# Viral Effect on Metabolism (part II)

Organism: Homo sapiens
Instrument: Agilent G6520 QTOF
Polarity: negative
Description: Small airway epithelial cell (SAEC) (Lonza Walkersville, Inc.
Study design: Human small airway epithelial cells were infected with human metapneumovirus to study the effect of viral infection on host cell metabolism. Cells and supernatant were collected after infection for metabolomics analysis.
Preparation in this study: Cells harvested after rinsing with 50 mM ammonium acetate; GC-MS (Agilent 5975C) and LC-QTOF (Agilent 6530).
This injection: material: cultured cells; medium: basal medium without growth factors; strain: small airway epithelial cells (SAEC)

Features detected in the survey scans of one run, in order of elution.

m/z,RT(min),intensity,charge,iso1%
213.185,4.20,3.0e3,-,-
202.054,4.20,2.5e3,-,-
220.065,4.20,2.1e3,-,-
562.169,4.20,1.3e3,-,-
334.141,4.20,1.2e3,-,-
214.050,4.20,1.2e3,-,-
271.030,4.20,1.1e3,-,-
212.066,4.22,2.3e3,-,-
257.173,4.24,2.5e3,-,-
70.067,4.24,2.3e3,-,-
115.071,4.24,2.0e3,-,-
469.165,4.24,1.5e3,-,-
327.159,4.25,1.5e3,-,-
181.061,4.25,1.3e3,-,-
287.100,4.25,1.2e3,-,-
455.103,4.25,1.1e3,-,-
346.129,4.27,2.5e3,-,-
518.131,4.27,2.3e3,1,28
152.037,4.27,1.8e3,-,-
383.111,4.27,1.3e3,-,-
358.152,4.27,1.2e3,-,-
403.139,4.27,1.2e3,-,-
613.221,4.29,3.1e3,1,31
420.137,4.29,1.3e3,-,-
502.151,4.30,3.3e3,-,-
381.084,4.30,3.1e3,-,-
362.106,4.30,1.1e3,-,-
330.143,4.32,3.5e3,-,-
561.165,4.32,3.2e3,-,-
401.057,4.32,2.6e3,-,-
318.119,4.32,2.4e3,-,-
619.229,4.32,2.0e3,-,-
394.190,4.32,1.4e3,-,-
1037.074,4.32,1.1e3,-,-
388.125,4.34,1.5e3,-,-
330.077,4.34,1.4e3,-,-
635.204,4.34,1.4e3,-,-
397.158,4.34,1.2e3,-,-
598.250,4.35,2.3e3,1,35
373.173,4.35,1.7e3,-,-
355.152,4.35,1.7e3,-,-
221.015,4.35,1.2e3,-,-
237.091,4.35,1.1e3,-,-
313.236,4.37,1.6e3,-,-
299.200,4.37,1.4e3,-,-
311.216,4.37,1.3e3,-,-
248.048,4.37,1.2e3,-,-
839.263,4.39,1.2e3,1,55
367.106,4.39,1.1e3,-,-
293.182,4.40,1.7e3,-,-
287.098,4.40,1.2e3,-,-
516.145,4.42,2.0e3,-,-
262.074,4.42,1.7e3,-,-
174.050,4.42,1.5e3,-,-
461.042,4.42,1.4e3,-,-
494.159,4.42,1.4e3,-,-
860.241,4.42,1.2e3,1,47
357.148,4.42,1.2e3,-,-
344.145,4.44,2.8e3,-,-
707.219,4.44,1.4e3,-,-
272.104,4.44,1.4e3,-,-
330.978,4.44,1.2e3,-,-
586.254,4.44,1.1e3,-,-
457.179,4.45,1.7e3,-,-
427.320,4.45,1.5e3,-,-
383.065,4.45,1.1e3,-,-
263.047,4.45,1.1e3,-,-
473.183,4.47,1.8e3,-,-
274.057,4.47,1.3e3,-,-
433.324,4.49,2.5e3,-,-
269.241,4.49,1.8e3,-,-
150.043,4.49,1.3e3,-,-
838.259,4.50,3.2e3,-,-
844.267,4.50,2.1e3,-,-
325.181,4.50,1.2e3,-,-
271.227,4.52,2.7e3,-,-
285.262,4.52,1.1e3,-,-
185.154,4.54,3.0e3,-,-
318.122,4.54,1.8e3,-,-
329.228,4.54,1.1e3,-,-
824.293,4.55,1.2e3,-,-
315.253,4.57,2.1e3,-,-
221.015,4.57,1.8e3,-,-
214.049,4.57,1.2e3,-,-
499.148,4.59,1.7e3,-,-
478.153,4.60,1.7e3,-,-
285.200,4.60,1.3e3,-,-
365.105,4.62,2.1e3,-,-
691.210,4.62,1.9e3,-,-
180.995,4.62,1.9e3,-,-
540.175,4.62,1.5e3,-,-
394.972,4.62,1.3e3,-,-
820.268,4.62,1.1e3,-,-
727.188,4.64,3.0e3,1,32
722.183,4.64,2.2e3,-,-
742.186,4.64,1.2e3,-,-
1069.305,4.65,1.9e3,-,-
383.064,4.65,1.4e3,-,-
115.068,4.67,2.3e3,-,-
743.172,4.69,3.2e3,1,37
757.156,4.69,1.7e3,-,-
469.164,4.69,1.4e3,-,-
165.021,4.69,1.2e3,-,-
723.184,4.69,1.1e3,-,-
380.976,4.70,1.9e3,-,-
453.090,4.70,1.7e3,-,-
225.080,4.72,3.3e3,-,-
1085.278,4.72,1.3e3,-,-
376.145,4.72,1.3e3,-,-
132.013,4.72,1.1e3,-,-
457.173,4.74,2.1e3,-,-
499.143,4.74,1.6e3,-,-
344.121,4.75,3.3e3,-,-
539.140,4.75,2.0e3,-,-
483.131,4.75,1.6e3,-,-
528.164,4.75,1.4e3,-,-
529.166,4.75,1.3e3,-,-
287.101,4.77,1.5e3,-,-
439.073,4.77,1.3e3,-,-
217.020,4.79,1.4e3,-,-
242.077,4.79,1.3e3,-,-
147.045,4.80,2.5e3,-,-
254.129,4.80,1.6e3,-,-
512.142,4.80,1.4e3,-,-
414.250,4.80,1.1e3,-,-
461.047,4.80,1.1e3,-,-
385.073,4.82,3.2e3,-,-
467.107,4.82,2.2e3,-,-
909.295,4.82,1.6e3,1,44
415.041,4.82,1.5e3,-,-
347.007,4.82,1.2e3,-,-
568.182,4.82,1.1e3,-,-
583.153,4.84,1.5e3,-,-
439.082,4.84,1.3e3,-,-
316.115,4.85,1.5e3,-,-
406.112,4.87,2.1e3,-,-
201.038,4.89,3.0e3,-,-
130.083,4.89,2.0e3,-,-
433.295,4.89,1.4e3,-,-
607.381,4.89,1.1e3,-,-
221.013,4.90,1.1e3,-,-
360.116,4.92,2.4e3,1,24
383.139,4.92,1.8e3,-,-
365.263,4.92,1.7e3,-,-
325.183,4.92,1.6e3,-,-
430.162,4.92,1.3e3,-,-
188.036,4.92,1.3e3,-,-
243.174,4.94,1.4e3,-,-
330.980,4.95,2.5e3,-,-
234.046,4.95,1.5e3,-,-
374.128,4.95,1.2e3,-,-
340.137,4.95,1.1e3,-,-
205.054,4.97,2.0e3,-,-
429.166,4.99,2.7e3,-,-
316.116,4.99,1.6e3,-,-
262.073,4.99,1.5e3,-,-
183.010,4.99,1.4e3,-,-
301.066,4.99,1.2e3,-,-
263.043,5.00,2.4e3,-,-
1168.704,5.00,1.6e3,-,-
248.051,5.00,1.5e3,-,-
347.010,5.00,1.3e3,-,-
583.338,5.00,1.1e3,-,-
280.985,5.02,3.2e3,-,-
275.105,5.02,2.0e3,-,-
352.082,5.02,1.2e3,-,-
301.069,5.02,1.1e3,-,-
142.066,5.04,1.5e3,-,-
1167.699,5.05,2.5e3,-,-
325.021,5.05,2.5e3,-,-
261.052,5.07,3.1e3,-,-
171.009,5.07,1.7e3,-,-
344.980,5.07,1.4e3,-,-
376.145,5.07,1.3e3,-,-
341.031,5.07,1.2e3,-,-
334.143,5.07,1.1e3,-,-
248.049,5.09,1.8e3,-,-
351.095,5.09,1.7e3,-,-
415.152,5.10,3.7e3,1,37
244.986,5.10,1.2e3,-,-
187.132,5.12,1.7e3,-,-
1169.711,5.12,1.3e3,1,50
365.260,5.12,1.3e3,-,-
241.039,5.15,3.2e3,-,-
623.320,5.15,1.6e3,-,-
871.626,5.15,1.1e3,-,-
416.265,5.15,1.1e3,-,-
130.086,5.17,1.6e3,-,-
344.986,5.17,1.2e3,-,-
530.966,5.17,1.1e3,-,-
127.051,5.19,2.7e3,-,-
480.969,5.19,1.5e3,-,-
397.138,5.19,1.2e3,-,-
405.102,5.19,1.1e3,-,-
345.090,5.20,2.1e3,-,-
870.621,5.20,2.0e3,-,-
262.073,5.20,1.4e3,-,-
307.017,5.20,1.3e3,-,-
868.604,5.20,1.2e3,1,67
263.101,5.20,1.1e3,-,-
339.033,5.22,2.4e3,1,28
344.983,5.22,1.4e3,-,-
316.062,5.22,1.3e3,-,-
226.074,5.22,1.2e3,-,-
171.102,5.22,1.1e3,-,-
622.309,5.24,1.7e3,-,-
307.011,5.24,1.5e3,-,-
845.607,5.24,1.3e3,1,47
173.958,5.24,1.2e3,-,-
866.588,5.25,1.5e3,1,57
325.184,5.25,1.3e3,-,-
276.049,5.25,1.2e3,-,-
293.095,5.25,1.1e3,-,-
374.126,5.25,1.1e3,-,-
594.962,5.27,1.9e3,-,-
327.014,5.27,1.4e3,-,-
232.923,5.27,1.2e3,-,-
844.603,5.29,2.6e3,-,-
794.949,5.29,2.2e3,-,-
571.288,5.29,1.9e3,1,46
269.247,5.29,1.5e3,-,-
243.171,5.29,1.4e3,-,-
271.024,5.29,1.4e3,-,-
607.379,5.29,1.1e3,-,-
234.049,5.30,1.4e3,-,-
864.571,5.30,1.1e3,1,65
327.019,5.32,1.3e3,-,-
318.147,5.32,1.1e3,-,-
494.968,5.34,1.8e3,-,-
187.134,5.35,2.1e3,-,-
341.029,5.35,1.2e3,-,-
132.997,5.37,1.7e3,-,-
644.958,5.37,1.6e3,-,-
798.561,5.37,1.3e3,-,-
311.167,5.37,1.3e3,-,-
817.575,5.39,2.1e3,-,-
229.155,5.39,1.7e3,-,-
834.525,5.40,3.1e3,1,56
380.975,5.40,2.1e3,-,-
255.028,5.40,1.8e3,-,-
250.033,5.42,1.1e3,-,-
261.057,5.44,2.0e3,-,-
401.128,5.44,1.2e3,-,-
234.045,5.44,1.1e3,-,-
289.119,5.47,1.1e3,-,-
235.000,5.47,1.1e3,-,-
327.014,5.47,1.1e3,-,-
291.101,5.50,1.4e3,-,-
307.018,5.50,1.2e3,-,-
774.557,5.52,2.1e3,1,48
386.817,5.55,1.2e3,-,-
261.055,5.57,1.7e3,-,-
826.501,5.62,2.0e3,1,52
772.544,5.62,1.9e3,-,-
770.531,5.62,1.2e3,-,-
165.022,5.64,1.3e3,-,-
115.041,5.65,1.8e3,-,-
194.939,5.67,1.6e3,-,-
180.991,5.70,2.9e3,-,-
342.112,5.70,1.2e3,-,-
430.974,5.72,2.0e3,-,-
824.487,5.72,1.7e3,1,46
844.946,5.74,1.9e3,-,-
806.494,5.74,1.1e3,-,-
115.076,5.75,2.2e3,-,-
135.032,5.75,2.1e3,-,-
894.944,5.75,1.5e3,-,-
365.263,5.77,1.5e3,-,-
311.169,5.79,1.4e3,-,-
372.108,5.80,2.4e3,-,-
130.993,5.82,2.8e3,-,-
366.052,5.82,2.3e3,-,-
248.058,5.82,1.1e3,-,-
673.478,5.84,1.1e3,-,-
744.516,5.85,2.0e3,1,43
137.027,5.89,1.3e3,-,-
798.470,5.90,2.1e3,1,50
289.073,5.90,1.2e3,-,-
230.987,5.92,3.7e3,-,-
183.007,5.92,1.2e3,-,-
265.025,5.92,1.2e3,-,-
599.332,5.92,1.1e3,-,-
343.082,5.94,1.2e3,-,-
325.022,5.94,1.2e3,-,-
255.027,5.99,1.8e3,-,-
780.478,6.00,2.5e3,-,-
352.041,6.00,2.0e3,-,-
756.476,6.00,1.8e3,1,57
225.079,6.02,3.2e3,-,-
98.952,6.02,1.1e3,-,-
802.557,6.04,2.3e3,-,-
366.054,6.04,2.0e3,-,-
744.953,6.04,1.9e3,-,-
301.071,6.05,1.8e3,-,-
781.479,6.05,1.4e3,-,-
263.043,6.07,1.7e3,-,-
607.381,6.07,1.4e3,1,43
343.086,6.07,1.1e3,-,-
122.967,6.09,2.0e3,-,-
291.098,6.09,1.2e3,-,-
352.042,6.10,2.0e3,-,-
984.995,6.10,1.3e3,-,-
325.025,6.10,1.2e3,-,-
735.493,6.10,1.1e3,-,-
204.912,6.15,1.8e3,-,-
754.461,6.17,2.1e3,-,-
255.025,6.17,2.1e3,-,-
265.029,6.17,1.2e3,-,-
414.252,6.17,1.1e3,-,-
234.047,6.19,1.5e3,-,-
803.561,6.19,1.1e3,-,-
188.939,6.22,1.2e3,-,-
432.262,6.22,1.1e3,-,-
730.463,6.24,2.1e3,1,51
755.461,6.24,1.5e3,-,-
800.540,6.25,1.8e3,1,59
433.291,6.25,1.6e3,-,-
271.021,6.25,1.4e3,-,-
234.998,6.25,1.2e3,-,-
233.002,6.27,1.9e3,-,-
138.941,6.27,1.7e3,-,-
134.972,6.30,1.1e3,-,-
291.101,6.32,1.4e3,-,-
269.044,6.35,1.4e3,-,-
774.531,6.37,1.6e3,-,-
94.981,6.39,1.1e3,-,-
352.036,6.40,1.7e3,-,-
194.056,6.40,1.7e3,-,-
265.026,6.40,1.3e3,-,-
186.976,6.42,1.2e3,-,-
210.919,6.42,1.1e3,-,-
194.939,6.44,1.7e3,-,-
204.913,6.44,1.4e3,-,-
447.270,6.44,1.1e3,-,-
232.922,6.45,1.5e3,-,-
377.084,6.45,1.5e3,-,-
117.068,6.45,1.1e3,-,-
199.168,6.49,1.6e3,-,-
181.069,6.49,1.6e3,-,-
265.028,6.50,1.7e3,-,-
215.036,6.52,2.0e3,-,-
242.175,6.52,1.5e3,-,-
188.939,6.52,1.2e3,-,-
136.937,6.54,2.2e3,-,-
704.448,6.54,1.3e3,-,-
132.936,6.54,1.2e3,-,-
244.986,6.54,1.1e3,-,-
202.052,6.55,3.5e3,-,-
255.026,6.55,2.5e3,-,-
233.001,6.55,2.3e3,-,-
261.057,6.57,2.2e3,-,-
269.245,6.57,1.4e3,-,-
135.971,6.57,1.4e3,-,-
194.986,6.57,1.4e3,-,-
581.366,6.57,1.2e3,-,-
164.035,6.59,2.2e3,-,-
276.050,6.59,1.4e3,-,-
334.143,6.59,1.4e3,-,-
339.033,6.60,2.3e3,-,-
263.044,6.60,2.2e3,-,-
430.971,6.60,1.3e3,-,-
345.088,6.62,2.6e3,-,-
394.975,6.62,1.8e3,-,-
307.014,6.62,1.5e3,-,-
183.008,6.62,1.4e3,-,-
116.963,6.64,2.6e3,-,-
341.027,6.64,1.4e3,-,-
271.015,6.64,1.3e3,-,-
165.023,6.64,1.2e3,-,-
192.069,6.65,1.5e3,-,-
365.263,6.65,1.5e3,-,-
325.021,6.67,2.9e3,-,-
174.059,6.67,2.0e3,-,-
220.065,6.67,1.5e3,-,-
344.985,6.67,1.4e3,-,-
263.100,6.69,1.1e3,-,-
257.046,6.70,1.7e3,-,-
365.109,6.70,1.3e3,-,-
174.956,6.70,1.2e3,-,-
334.140,6.70,1.2e3,-,-
706.994,6.70,1.1e3,-,-
253.019,6.72,2.7e3,-,-
205.053,6.72,2.2e3,-,-
234.049,6.72,1.5e3,-,-
271.020,6.72,1.2e3,-,-
351.094,6.74,1.6e3,-,-
325.184,6.74,1.5e3,-,-
316.072,6.74,1.3e3,-,-
447.271,6.74,1.2e3,-,-
233.001,6.75,2.2e3,-,-
262.072,6.75,1.4e3,-,-
318.148,6.75,1.1e3,-,-
195.046,6.75,1.1e3,-,-
291.099,6.77,1.5e3,-,-
327.014,6.79,1.2e3,-,-
140.032,6.80,1.2e3,-,-
341.025,6.82,1.2e3,-,-
448.262,6.82,1.2e3,-,-
388.131,6.87,1.2e3,-,-
205.049,6.90,1.9e3,-,-
